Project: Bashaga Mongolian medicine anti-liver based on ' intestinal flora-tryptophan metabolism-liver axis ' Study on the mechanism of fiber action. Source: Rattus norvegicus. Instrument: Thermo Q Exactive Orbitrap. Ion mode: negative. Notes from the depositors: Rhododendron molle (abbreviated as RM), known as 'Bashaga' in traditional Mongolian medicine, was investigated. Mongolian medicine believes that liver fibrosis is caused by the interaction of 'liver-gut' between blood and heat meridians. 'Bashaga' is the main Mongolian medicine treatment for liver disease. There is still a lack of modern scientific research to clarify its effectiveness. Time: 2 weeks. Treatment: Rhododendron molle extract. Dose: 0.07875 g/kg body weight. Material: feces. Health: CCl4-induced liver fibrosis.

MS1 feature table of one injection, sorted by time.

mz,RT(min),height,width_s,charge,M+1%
197.8890,2.09,7.1e4,65,-,-
214.8919,2.09,6.7e4,32,-,-
337.8767,2.09,6.1e4,35,-,-
233.8556,2.09,5.6e4,37,-,-
233.8794,2.09,5.5e4,35,-,-
241.9112,2.09,5.4e4,37,-,-
189.8505,2.09,5.1e4,32,-,-
336.8588,2.09,4.8e4,32,-,-
263.8661,2.09,4.6e4,32,-,-
144.9422,2.09,4.6e4,63,-,-
148.9178,2.09,4.1e4,63,-,-
290.8538,2.09,3.9e4,30,-,-
185.8922,2.09,3.6e4,41,-,-
308.8636,2.09,3.6e4,24,-,-
248.9217,2.09,3.5e4,22,-,-
305.8607,2.09,3.4e4,47,-,-
170.9406,2.09,3.4e4,52,-,-
114.9504,2.09,3.3e4,28,-,-
220.8726,2.09,3.1e4,45,-,-
366.7765,2.09,3.1e4,17,-,-
218.8529,2.09,3.0e4,50,-,-
296.8101,2.09,3.0e4,45,-,-
227.8941,2.09,2.9e4,47,-,-
258.9159,2.09,2.7e4,15,-,-
249.8487,2.13,5.1e5,37,-,-
176.8361,2.13,2.5e5,56,-,-
276.8678,2.13,2.1e5,35,-,-
127.8691,2.13,1.6e5,37,-,-
206.8603,2.13,9.5e4,35,-,-
159.8591,2.13,9.2e4,32,-,-
286.8966,2.13,7.0e4,28,-,-
142.8749,2.13,5.4e4,47,-,-
362.8755,2.13,5.4e4,90,-,-
220.8341,2.13,5.1e4,43,-,-
246.8951,2.13,5.0e4,26,-,-
263.8765,2.13,4.8e4,52,-,-
316.7784,2.13,4.7e4,50,-,-
153.0217,2.13,4.5e4,19,-,-
217.8537,2.13,4.4e4,73,-,-
295.7361,2.13,3.9e4,22,-,-
